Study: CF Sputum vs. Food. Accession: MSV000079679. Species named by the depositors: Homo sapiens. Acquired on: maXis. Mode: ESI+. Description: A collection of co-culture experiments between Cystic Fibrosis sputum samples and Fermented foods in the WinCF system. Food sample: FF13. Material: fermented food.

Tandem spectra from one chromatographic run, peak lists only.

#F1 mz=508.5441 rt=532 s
strong (>30%): 508.5435
medium (5-30%): 133.0872 163.0191 184.0750 218.2092 254.2839 258.2805 265.2182 286.3008 291.2698

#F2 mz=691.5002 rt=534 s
strong (>30%): 549.4843 550.4949 691.4976
medium (5-30%): 104.1116 184.0742 206.1565 311.2651 394.2536 525.3635 547.4212

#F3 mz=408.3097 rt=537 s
strong (>30%): 124.9993 184.0720 206.1499 248.1606 250.1788 264.2697
medium (5-30%): 93.0437 93.0840 251.1791 361.2725

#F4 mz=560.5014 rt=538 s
strong (>30%): 560.5005
medium (5-30%): 270.2776 298.3072 397.3684 517.3279
weak (<5%): 97.0375 194.9997 195.1254 229.2179 518.3225

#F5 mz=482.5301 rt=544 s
strong (>30%): 482.5283
medium (5-30%): 137.1306 199.0522 200.0526 254.2850 258.2804 282.3169 464.5216 465.5192 480.5502

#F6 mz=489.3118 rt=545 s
strong (>30%): 489.3112
medium (5-30%): 101.0673 124.0834 135.0482 173.1513 176.1487 210.0562 309.2723 354.3371 441.3376

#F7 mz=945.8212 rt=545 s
strong (>30%): 221.1761 250.1775 560.5016 561.5061
medium (5-30%): 220.1669 222.1787 251.1803 266.1747 405.2987 408.3072

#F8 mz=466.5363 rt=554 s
strong (>30%): 466.5352
medium (5-30%): 123.1177 133.0895 149.1330 157.9876 180.0617 181.0847 214.2632 369.3497 464.3107

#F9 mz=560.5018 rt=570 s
strong (>30%): 560.5014
medium (5-30%): 105.0730 262.2589 264.2639
weak (<5%): 118.0925 175.1501 184.0708 189.1600 249.1564 526.4293

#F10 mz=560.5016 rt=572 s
strong (>30%): 560.4999
medium (5-30%): 124.1120 132.0981 166.0556 177.0862 232.1795 250.2460 288.2848 405.2878 530.2302

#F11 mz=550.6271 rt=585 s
strong (>30%): 550.6241
medium (5-30%): 109.0985 125.0796 132.0991 240.2203 253.1035 266.2939 285.2019 411.3819 508.5415

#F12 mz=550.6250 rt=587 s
strong (>30%): 550.6261
medium (5-30%): 97.0648 108.0813 109.1046 124.0913 200.0961 201.1604 264.2747 439.3805 508.5438

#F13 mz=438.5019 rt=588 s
strong (>30%): 438.5005
medium (5-30%): 86.0945 121.0990 132.0996 145.0991 175.1473 181.9950 208.1414 376.4368 436.3898

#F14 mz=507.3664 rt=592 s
strong (>30%): 256.2613 284.2991 492.5527 505.3944 507.3685
medium (5-30%): 110.1058 149.0222 195.1012 229.1458 254.2856

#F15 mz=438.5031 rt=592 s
strong (>30%): 438.5052
medium (5-30%): 111.1156 119.0819 195.1199 242.2873 366.3227 366.3778 397.2824 405.4021 436.3959

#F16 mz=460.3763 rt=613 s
strong (>30%): 418.3274 460.3764
medium (5-30%): 87.1018 95.0835 119.0927 133.0528 235.0473 282.2822 291.1193 419.3250

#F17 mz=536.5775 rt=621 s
strong (>30%): 264.2672 536.5748
medium (5-30%): 240.2351 265.2710 282.2810 282.3219 283.3110 284.2945 502.4933 534.5599

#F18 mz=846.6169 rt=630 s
strong (>30%): 184.0727 846.6160
medium (5-30%): 227.1970 297.0974 662.6114 785.5815 842.6416 843.5831 843.6593 844.5949

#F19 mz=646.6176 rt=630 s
strong (>30%): 264.2697 282.2794 646.6232
medium (5-30%): 82.0656 252.2653 262.2524 263.2559 269.2291 632.6178 644.6061

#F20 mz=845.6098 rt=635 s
strong (>30%): 184.0720 845.6111
medium (5-30%): 185.0789 279.0884 297.0955 298.1016 644.6391 661.6074 733.5008 842.6454

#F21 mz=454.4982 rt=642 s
strong (>30%): 454.4962
medium (5-30%): 95.0881 198.2205 224.2433 226.2522 254.2825 258.2737 436.4903 437.4998 452.5477

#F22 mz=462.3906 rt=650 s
strong (>30%): 462.3922
medium (5-30%): 99.0430 109.0983 124.0901 183.1149 275.2523 378.3481 420.3509 421.3459 459.2630

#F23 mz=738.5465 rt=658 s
strong (>30%): 738.5472
medium (5-30%): 184.0743 221.0486 239.0511 241.0708 247.1488 311.2613 313.2636 597.4855 601.5211

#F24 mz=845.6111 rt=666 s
strong (>30%): 184.0721 845.6119
medium (5-30%): 274.9561 279.0883 280.0860 297.1006 298.0957 666.6493 842.6406 843.6422

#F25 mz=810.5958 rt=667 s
strong (>30%): 184.0731
medium (5-30%): 146.9821 185.0774 747.4833 751.5267 810.5946
weak (<5%): 181.1191 500.3305 661.5005 806.5583

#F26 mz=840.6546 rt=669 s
strong (>30%): 184.0744 279.0851 297.0968
medium (5-30%): 164.0103 235.0952 246.1533 261.0790 280.0875 298.1035 409.2271

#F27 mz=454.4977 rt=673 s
strong (>30%): 226.2519 254.2829 436.4900 452.5206 454.4961
medium (5-30%): 130.1634 135.1151 195.0725 258.2787 282.3167

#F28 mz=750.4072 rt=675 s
strong (>30%): 184.0732 709.3799 711.3770
medium (5-30%): 265.2503 605.5496 710.3840 712.3804 747.5725 748.5800 748.5952

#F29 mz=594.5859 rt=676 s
strong (>30%): 264.2670 265.2738
medium (5-30%): 101.0673 227.1010 282.2790 341.3101 393.3496 536.5722 591.5694 592.5572

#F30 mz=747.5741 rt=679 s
strong (>30%): 184.0735 605.5510 709.3774 747.5773
medium (5-30%): 133.0861 165.1629 341.3019 606.5704 710.3785 745.5499

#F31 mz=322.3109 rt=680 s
strong (>30%): 322.3092
medium (5-30%): 91.0583 107.0835 110.0595 110.0786 128.0628 180.1415 189.1327 239.1185 319.1342

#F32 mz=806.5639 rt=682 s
strong (>30%): 184.0732
medium (5-30%): 44.9793 86.0933 146.9840 185.0748 661.6040 803.6782 806.5607
weak (<5%): 506.3918 804.5793

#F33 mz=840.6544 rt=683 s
strong (>30%): 184.0751 279.0858 297.0973 298.1025 409.2241
medium (5-30%): 87.0443 189.0895 227.2032 251.0900 299.1078

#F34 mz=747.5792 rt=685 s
strong (>30%): 184.0731 605.5472 709.3803
medium (5-30%): 86.1012 606.5540 607.5714 710.3813 711.3723 745.5519 747.5749

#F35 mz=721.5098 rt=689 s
strong (>30%): 184.0735
medium (5-30%): 86.0954 184.1158 185.0744 240.2355 247.1647 326.2900 552.3308 557.5322 661.4346

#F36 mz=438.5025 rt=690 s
strong (>30%): 438.5031
medium (5-30%): 107.0505 214.2599 230.2512 239.1399 270.3131 393.3849 399.2773 399.3369 436.3965

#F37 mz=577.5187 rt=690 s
strong (>30%): 536.5715
medium (5-30%): 126.1310 142.1050 149.0236 165.1195 268.2991 286.3091 307.1501 537.5703 575.5277

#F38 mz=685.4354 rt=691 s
strong (>30%): 685.4363
medium (5-30%): 109.0777 166.1031 207.0990 264.2606 264.2832 361.2703 367.2607 617.4309 683.5203

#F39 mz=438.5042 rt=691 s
strong (>30%): 438.5027
medium (5-30%): 95.0864 97.0982 99.0115 109.1255 148.1223 178.1275 181.1434 214.2600 378.3795

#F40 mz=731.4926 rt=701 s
strong (>30%): 686.4387 687.4431
medium (5-30%): 184.0732 264.2672 588.5468 589.5203 663.4554 685.4329 688.4462 691.1277

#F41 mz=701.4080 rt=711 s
strong (>30%): 184.0746 701.4073
medium (5-30%): 113.1362 178.1169 225.1015 299.1659 337.7536 495.2576 561.5283 605.5613

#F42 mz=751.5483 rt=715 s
strong (>30%): 184.0737 607.3923 608.3882 663.4501 664.4554
medium (5-30%): 495.2652 496.2700 606.5505 685.4198 709.3718

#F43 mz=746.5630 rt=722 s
strong (>30%): 184.0723
medium (5-30%): 83.0583 185.0801 278.2739 341.1653 604.5405 605.5402 606.5427 607.3911 709.3851

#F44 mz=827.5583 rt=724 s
strong (>30%): 124.0868 165.1133 166.0979 167.0950 184.0721 264.2652
medium (5-30%): 162.1012 265.2692 630.6104 631.6161

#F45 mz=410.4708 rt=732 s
strong (>30%): 410.4721
medium (5-30%): 132.1050 136.1078 158.1513 184.0690 223.9753 228.2353 263.2370 275.2788 364.3140

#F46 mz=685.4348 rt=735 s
strong (>30%): 685.4362
medium (5-30%): 119.0883 184.0771 341.2844 433.2732 496.2605 551.3784 609.3921 664.4589 683.3842

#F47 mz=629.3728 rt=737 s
strong (>30%): 629.3694
medium (5-30%): 137.1348 156.1435 264.2660 283.2874 337.2737 497.2653 509.5490 575.4990 627.5367

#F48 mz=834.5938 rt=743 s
strong (>30%): 184.0738
medium (5-30%): 113.0408 185.0788 268.2918 300.0527 313.1109 649.5079 832.5961 832.7031 834.5914

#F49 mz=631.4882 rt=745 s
strong (>30%): 124.0852 629.4820 629.5491 631.4857
medium (5-30%): 93.0741 320.2381 345.2757 576.4951 628.6274 629.6010

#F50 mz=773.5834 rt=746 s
strong (>30%): 184.0728
medium (5-30%): 185.0750 341.3039 342.3093 385.2802 628.5374 629.5388 631.5618 633.5710 771.6075

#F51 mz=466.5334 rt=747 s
strong (>30%): 466.5333
medium (5-30%): 191.1745 240.2698 242.3008 254.2840 258.2744 324.3750 330.1682 357.2496 464.5231

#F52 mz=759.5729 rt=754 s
strong (>30%): 184.0734 759.5730
medium (5-30%): 185.0762
weak (<5%): 756.5580

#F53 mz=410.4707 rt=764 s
strong (>30%): 410.4697
medium (5-30%): 101.0710 152.0818 158.1546 166.0605 184.0740 224.0553 228.2343 243.2949 264.2675

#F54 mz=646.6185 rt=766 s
strong (>30%): 264.2691
medium (5-30%): 252.2709 262.2508 265.2737 282.2806 630.6339 632.6255 644.5322 644.6115 646.6271

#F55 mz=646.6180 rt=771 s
strong (>30%): 264.2684
medium (5-30%): 250.2594 252.2712 262.2574 282.2794 522.5970 632.6331 643.5340 644.5344 644.6121

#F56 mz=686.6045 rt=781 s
strong (>30%): 81.0690 135.0848 184.0727 264.2674 313.2730 684.5290 684.5997 686.6014
medium (5-30%): 371.2287 615.4754

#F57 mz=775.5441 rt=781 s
strong (>30%): 184.0734
medium (5-30%): 55.0846 177.0120 595.4737 633.5785 634.5800 719.4578 772.5797 773.5832 775.5500

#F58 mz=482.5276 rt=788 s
strong (>30%): 482.5283
medium (5-30%): 212.2360 226.2541 254.2827 255.2844 258.2787 286.3088 464.5143 465.5230 480.5481

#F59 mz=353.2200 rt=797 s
strong (>30%): 124.0881 148.0864 230.1402
medium (5-30%): 72.0156 84.0510 98.9837 125.0794 133.0549 149.0711 238.1173

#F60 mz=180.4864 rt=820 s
strong (>30%): 97.9675 131.9732
medium (5-30%): 94.0747 102.9624 110.9792 113.9621 125.0727 138.9637 141.9603 154.9447
